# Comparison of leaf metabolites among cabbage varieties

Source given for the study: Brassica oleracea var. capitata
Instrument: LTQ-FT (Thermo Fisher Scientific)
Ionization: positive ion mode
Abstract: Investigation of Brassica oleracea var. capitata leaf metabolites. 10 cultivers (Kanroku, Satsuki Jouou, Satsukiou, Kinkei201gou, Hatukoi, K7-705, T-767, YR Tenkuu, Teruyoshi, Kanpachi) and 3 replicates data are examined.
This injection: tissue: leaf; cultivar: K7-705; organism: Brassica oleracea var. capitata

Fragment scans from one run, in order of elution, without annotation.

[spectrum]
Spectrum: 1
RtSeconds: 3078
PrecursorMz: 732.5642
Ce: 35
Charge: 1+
peak;mz;Rel. Int.
1;552.4899;80
2;570.3242;1000
3;575.3841;70
4;620.4427;144

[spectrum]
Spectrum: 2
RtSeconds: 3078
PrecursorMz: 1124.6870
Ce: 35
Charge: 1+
peak;mz;Rel. Int.
1;994.5261;72
2;995.6244;80
3;1038.6147;40
4;1065.7075;866
5;1066.6338;1000
6;1105.6511;197
7;1106.5979;260

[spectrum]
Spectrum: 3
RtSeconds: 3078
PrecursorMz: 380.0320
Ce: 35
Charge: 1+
peak;mz;Rel. Int.
1;311.9011;1000

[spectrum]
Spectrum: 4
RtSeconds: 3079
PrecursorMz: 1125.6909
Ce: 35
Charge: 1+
peak;mz;Rel. Int.
1;995.6542;55
2;996.6478;72
3;1066.1165;158
4;1066.8512;755
5;1067.6719;1000
6;1097.6899;49
7;1106.6444;146
8;1107.6320;288

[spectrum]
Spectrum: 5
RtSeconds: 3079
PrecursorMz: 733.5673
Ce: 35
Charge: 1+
peak;mz;Rel. Int.
1;553.3716;122
2;570.8331;337
3;571.5088;610
4;576.4734;136
5;593.1320;60
6;597.5310;58
7;599.3055;120
8;621.4525;1000
9;653.1104;60
10;715.4647;60

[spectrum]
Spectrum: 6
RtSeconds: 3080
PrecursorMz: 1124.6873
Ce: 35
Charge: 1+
peak;mz;Rel. Int.
1;995.5797;67
2;1065.6155;369
3;1066.6167;1000
4;1105.7646;104
5;1106.6543;247

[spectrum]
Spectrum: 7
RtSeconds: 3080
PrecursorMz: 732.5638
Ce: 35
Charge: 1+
peak;mz;Rel. Int.
1;552.4665;93
2;570.4270;1000
3;575.0175;60
4;620.3963;145

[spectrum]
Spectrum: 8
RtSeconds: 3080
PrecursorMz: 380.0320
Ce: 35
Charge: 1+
peak;mz;Rel. Int.
1;311.9178;1000

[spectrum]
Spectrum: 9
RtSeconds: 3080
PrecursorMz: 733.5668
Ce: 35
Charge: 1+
peak;mz;Rel. Int.
1;570.4062;183
2;571.3934;655
3;575.6715;40
4;576.4661;60
5;612.4694;44
6;621.4999;1000
7;715.4191;42

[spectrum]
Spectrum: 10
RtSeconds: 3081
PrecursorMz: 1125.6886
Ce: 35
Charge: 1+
peak;mz;Rel. Int.
1;995.5983;82
2;996.6010;67
3;1039.7019;44
4;1066.5507;1000
5;1067.6000;992
6;1096.6467;42
7;1097.5769;43
8;1106.6018;200
9;1107.6328;276

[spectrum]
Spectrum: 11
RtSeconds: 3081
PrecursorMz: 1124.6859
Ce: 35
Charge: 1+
peak;mz;Rel. Int.
1;994.5797;48
2;995.5946;63
3;1065.6738;640
4;1066.6138;1000
5;1105.6730;147
6;1106.6506;266

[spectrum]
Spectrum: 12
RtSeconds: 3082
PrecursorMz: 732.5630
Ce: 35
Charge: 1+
peak;mz;Rel. Int.
1;552.3917;125
2;570.3806;1000
3;574.9704;53
4;575.5883;89
5;620.3775;166

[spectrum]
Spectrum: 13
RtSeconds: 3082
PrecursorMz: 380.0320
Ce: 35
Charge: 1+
peak;mz;Rel. Int.
1;311.9501;1000

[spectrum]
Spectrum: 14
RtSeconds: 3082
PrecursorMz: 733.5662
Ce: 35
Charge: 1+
peak;mz;Rel. Int.
1;360.8301;44
2;453.3502;48
3;553.5423;47
4;570.3511;151
5;571.4274;768
6;599.4785;88
7;620.9985;389
8;621.6196;1000
9;715.2791;52
10;716.1845;55

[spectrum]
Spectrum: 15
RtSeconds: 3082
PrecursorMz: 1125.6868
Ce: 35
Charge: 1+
peak;mz;Rel. Int.
1;995.5555;63
2;996.6499;53
3;1066.0736;160
4;1066.7703;1000
5;1067.6614;670
6;1106.5967;234
7;1107.6040;203

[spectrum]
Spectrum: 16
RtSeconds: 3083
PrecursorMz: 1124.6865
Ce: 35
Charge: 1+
peak;mz;Rel. Int.
1;994.5392;64
2;995.5604;73
3;1065.7034;823
4;1066.6392;1000
5;1105.6246;179
6;1106.6095;260

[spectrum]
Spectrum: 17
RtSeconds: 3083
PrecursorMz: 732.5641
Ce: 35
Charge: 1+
peak;mz;Rel. Int.
1;552.5570;99
2;570.3763;1000
3;575.4913;125
4;620.3728;182
5;714.2455;47

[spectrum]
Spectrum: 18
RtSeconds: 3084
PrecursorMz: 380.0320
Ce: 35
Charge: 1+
peak;mz;Rel. Int.
1;311.9865;1000

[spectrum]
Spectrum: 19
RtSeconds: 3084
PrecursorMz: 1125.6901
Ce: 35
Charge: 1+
peak;mz;Rel. Int.
1;995.7654;47
2;996.6437;53
3;1066.5819;1000
4;1067.6257;791
5;1106.6266;201
6;1107.6213;217

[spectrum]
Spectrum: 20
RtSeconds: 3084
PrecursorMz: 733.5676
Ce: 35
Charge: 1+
peak;mz;Rel. Int.
1;521.3207;61
2;553.5856;60
3;570.4719;234
4;571.4805;426
5;576.3380;82
6;599.4668;115
7;612.2830;80
8;621.4451;1000
9;715.3310;49
10;716.0554;70

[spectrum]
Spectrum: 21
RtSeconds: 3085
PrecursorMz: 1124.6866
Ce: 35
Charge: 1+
peak;mz;Rel. Int.
1;995.6003;74
2;1065.6412;382
3;1066.6135;1000
4;1105.7490;115
5;1106.6261;222

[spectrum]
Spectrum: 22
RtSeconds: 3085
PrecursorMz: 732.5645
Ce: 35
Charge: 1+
peak;mz;Rel. Int.
1;552.4536;81
2;570.2876;1000
3;575.5092;95
4;620.4958;209

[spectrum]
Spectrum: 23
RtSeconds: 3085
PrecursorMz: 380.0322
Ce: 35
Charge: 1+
peak;mz;Rel. Int.
1;311.9601;1000

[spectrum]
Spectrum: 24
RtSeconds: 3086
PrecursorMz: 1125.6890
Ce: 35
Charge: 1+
peak;mz;Rel. Int.
1;995.6442;42
2;996.5956;85
3;1039.7466;49
4;1066.1160;166
5;1066.8967;652
6;1067.6731;1000
7;1097.6991;52
8;1106.6379;124
9;1107.7014;329

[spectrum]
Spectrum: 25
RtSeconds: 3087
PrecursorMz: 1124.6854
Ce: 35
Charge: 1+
peak;mz;Rel. Int.
1;994.5581;49
2;995.5432;73
3;1065.6748;611
4;1066.6555;1000
5;1105.6531;130
6;1106.6270;260

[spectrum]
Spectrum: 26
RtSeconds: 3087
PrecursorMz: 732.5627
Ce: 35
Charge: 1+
peak;mz;Rel. Int.
1;552.5269;154
2;570.3966;1000
3;575.3997;125
4;620.4312;294

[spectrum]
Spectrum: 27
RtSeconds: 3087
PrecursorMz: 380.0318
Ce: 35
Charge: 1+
peak;mz;Rel. Int.
1;311.8873;1000

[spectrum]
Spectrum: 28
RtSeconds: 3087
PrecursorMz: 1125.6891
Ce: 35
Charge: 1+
peak;mz;Rel. Int.
1;995.6643;48
2;996.6823;71
3;1065.7611;68
4;1066.6595;776
5;1067.6002;1000
6;1097.6401;42
7;1106.5571;178
8;1107.6260;262

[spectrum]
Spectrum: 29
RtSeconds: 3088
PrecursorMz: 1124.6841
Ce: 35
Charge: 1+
peak;mz;Rel. Int.
1;994.6830;47
2;995.6356;65
3;1065.6492;436
4;1066.6042;1000
5;1105.7803;91
6;1106.6383;228

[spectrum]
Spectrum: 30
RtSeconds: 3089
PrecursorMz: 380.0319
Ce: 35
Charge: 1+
peak;mz;Rel. Int.
1;311.9510;1000
